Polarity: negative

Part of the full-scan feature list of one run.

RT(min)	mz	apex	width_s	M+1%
16.60	713.183	2.5e1	8	-
16.61	888.681	4.4e1	8	-
16.61	1033.764	4.2e1	7	-
16.61	686.503	3.9e1	4	-
16.61	201.863	3.8e1	16	-
16.61	1155.835	3.3e1	4	-
16.61	114.937	3.1e1	17	-
16.61	1007.710	3.0e1	4	-
16.61	1117.840	2.8e1	3	-
16.61	807.620	2.7e1	4	-
16.61	102.936	1.9e1	18	-
16.62	1107.853	7.6e1	9	-
16.62	655.499	5.7e1	4	-
16.62	656.524	2.8e1	8	-
16.62	695.533	2.6e1	6	-
16.63	999.810	3.4e1	4	-
16.63	1033.780	3.4e1	6	-
16.63	991.737	2.9e1	4	-
16.63	681.525	2.7e1	3	-
16.63	1153.842	2.7e1	4	-
16.63	943.702	2.5e1	4	-
16.63	549.474	5.1e1	6	-
16.63	1151.825	3.0e1	4	-
16.63	1094.803	2.2e1	4	-
16.64	437.350	6.2e1	4	-
16.64	904.695	5.9e1	8	-
16.64	952.795	4.5e1	6	-
16.64	395.267	4.4e1	3	-
16.64	764.590	2.9e1	6	-
16.64	753.555	2.2e1	5	-
16.64	1226.895	2.1e1	3	-
16.64	496.331	1.8e1	4	-
16.65	832.630	5.0e1	4	-
16.65	1051.784	2.6e1	4	-
16.66	1104.840	2.7e1	10	-
16.66	123.911	1.8e1	3	-
16.67	847.632	3.8e1	7	-
16.67	1129.846	2.3e1	6	-
16.67	1130.828	1.7e1	4	-
16.67	1026.804	1.6e1	6	-
16.67	482.328	1.4e1	5	-
16.68	1131.839	4.4e1	5	-
16.68	125.933	3.1e1	6	-
16.68	900.675	4.3e1	8	-
16.68	681.517	2.9e1	5	-
16.68	794.612	2.7e1	3	-
16.68	1025.779	2.2e1	4	-
16.69	1049.787	6.5e1	10	-
16.69	763.588	5.5e1	5	-
16.69	699.511	4.4e1	9	-
16.69	889.685	4.1e1	9	-
16.69	1175.881	2.7e1	4	-
16.69	1225.878	2.7e1	5	-
16.69	834.662	1.4e1	4	-
16.70	887.691	6.7e1	8	-
16.70	670.510	5.7e1	12	-
16.70	1093.850	5.6e1	6	-
16.70	114.939	2.9e1	15	-
16.70	1115.809	2.7e1	5	-
16.71	685.503	7.7e1	4	-
16.71	929.716	5.4e1	9	-
16.71	1117.819	4.2e1	6	-
16.71	1065.801	4.1e1	10	-
16.71	925.241	2.7e1	4	59
16.71	1253.841	1.9e1	7	-
16.72	909.728	7.5e1	9	-
16.72	1150.866	4.4e1	12	-
16.72	1123.848	4.3e1	8	-
16.72	921.693	2.6e1	4	-
16.72	1085.800	2.2e1	5	-
16.74	1090.839	7.7e1	12	-
16.74	980.794	4.3e1	7	-
16.74	656.515	4.2e1	4	-
16.74	1165.849	3.6e1	11	-
16.74	971.793	2.7e1	7	-
16.74	325.193	2.7e1	8	-
16.74	1080.819	2.6e1	2	-
16.74	687.514	2.2e1	4	-
16.74	123.903	1.8e1	6	-
16.74	831.627	7.5e1	4	-
16.74	466.347	6.9e1	25	-
16.74	1033.769	4.8e1	5	88
16.74	1000.788	4.5e1	11	-
16.74	641.449	4.5e1	6	-
16.74	481.343	3.7e1	4	-
16.75	423.327	7.6e1	4	-
16.75	1138.880	3.7e1	4	-
16.75	509.339	2.9e1	4	-
16.75	1127.823	2.6e1	4	-
16.75	996.770	2.1e1	3	-
16.76	998.810	4.5e1	10	-
16.76	1161.857	4.2e1	7	79
16.76	871.660	3.5e1	3	-
16.76	1194.836	2.8e1	4	-
16.76	815.607	2.7e1	3	-
16.76	934.685	2.4e1	4	-
16.76	1113.789	1.8e1	4	-
16.77	918.670	2.8e1	8	-
16.77	774.562	1.3e1	4	-
16.78	981.780	6.7e1	5	-
16.78	924.712	4.5e1	6	-
16.78	806.639	4.4e1	4	-
16.78	1021.752	4.2e1	5	72
16.78	1177.836	4.1e1	8	-
16.78	793.624	3.4e1	9	-
16.78	1197.890	3.2e1	4	-
16.78	818.527	2.3e1	7	-
16.78	787.621	1.8e1	4	-
16.79	966.787	3.9e1	3	-
16.79	395.261	3.8e1	13	-
16.79	1240.884	3.7e1	4	-
16.79	944.735	3.1e1	4	-
16.79	1009.761	2.9e1	6	-
16.79	1130.836	2.2e1	5	-
16.79	136.898	1.7e1	4	-
16.79	1007.754	4.6e1	9	-
16.79	1039.759	2.7e1	5	-
16.79	409.281	2.5e1	18	-
16.79	1442.036	2.3e1	6	-
16.79	263.173	2.1e1	8	-
16.80	1005.740	4.1e1	6	-
16.80	691.540	3.0e1	4	-
16.80	1080.816	2.4e1	2	-
16.80	1225.941	2.2e1	4	-
16.80	926.228	2.1e1	3	-
16.81	999.791	6.6e1	12	-
16.81	711.519	6.4e1	3	-
16.81	1150.870	4.8e1	2	-
16.81	563.455	4.7e1	11	-
16.81	905.677	4.3e1	4	-
16.81	1211.868	3.0e1	6	-
16.81	1012.799	1.7e1	3	-
16.82	712.505	4.3e1	6	-
16.82	890.683	2.8e1	6	-
16.82	201.865	2.3e1	6	-
16.83	1064.794	6.5e1	17	-
16.83	982.763	4.1e1	6	-
16.83	1022.765	3.3e1	6	-
16.84	1241.893	3.5e1	5	-
16.84	1170.844	2.8e1	6	-
16.84	1027.769	2.1e1	5	-
16.84	1255.925	1.9e1	6	-
16.84	1189.855	1.8e1	6	-
16.85	1049.797	6.8e1	5	-
16.85	981.789	6.4e1	8	68
16.85	1177.859	5.5e1	5	-
16.85	293.182	5.4e1	27	-
16.85	1103.835	5.3e1	11	-
16.85	1118.834	5.2e1	15	-
16.85	1163.866	4.7e1	6	-
16.85	971.749	3.7e1	7	-
16.85	1129.819	3.1e1	4	-
16.85	1144.853	2.7e1	6	-
16.85	988.815	2.1e1	4	-
16.85	118.928	1.5e1	4	-
16.85	763.602	7.3e1	11	-
16.85	383.194	5.1e1	3	-
16.85	885.689	4.7e1	6	74
16.85	1051.774	4.6e1	3	-
16.85	719.533	4.1e1	7	-
16.85	883.687	3.8e1	5	-
16.85	1176.892	3.7e1	3	-
16.85	485.292	3.4e1	5	-
16.85	794.618	3.3e1	4	-
16.85	1036.744	3.3e1	3	-
16.85	992.729	3.2e1	6	-
16.85	1211.895	3.1e1	6	-
16.85	1179.829	3.1e1	5	-
16.85	1116.813	2.9e1	9	-
16.85	1166.865	2.4e1	6	-
16.85	325.188	2.1e1	3	-
16.85	747.498	2.1e1	4	-
16.85	1296.930	1.8e1	8	-
16.86	789.557	7.8e1	3	-
16.86	711.511	6.5e1	12	-
16.86	1161.849	6.4e1	6	-
16.86	613.464	5.5e1	9	-
16.86	889.682	5.5e1	6	-
16.86	453.340	5.3e1	8	-
16.86	1156.847	4.7e1	8	82
16.86	1047.783	4.7e1	3	67
16.86	1240.881	4.3e1	3	-
16.86	872.664	3.9e1	8	-
16.86	1153.841	3.8e1	7	-
16.86	1124.858	2.9e1	5	-
16.86	912.729	2.8e1	9	-
16.86	1062.774	2.6e1	5	-
16.86	1180.854	2.6e1	4	-
16.86	972.778	2.3e1	5	-
16.86	1142.853	2.3e1	4	-
16.86	1183.875	2.1e1	4	-
16.86	1237.851	1.9e1	5	-
16.86	645.500	1.7e1	6	-
16.87	1131.827	7.2e1	6	-
16.87	924.713	5.3e1	4	75
16.87	1151.862	4.9e1	9	-
16.87	966.792	4.5e1	6	-
16.87	1005.760	4.3e1	3	71
16.87	1139.840	4.2e1	8	-
16.87	557.376	4.2e1	4	-
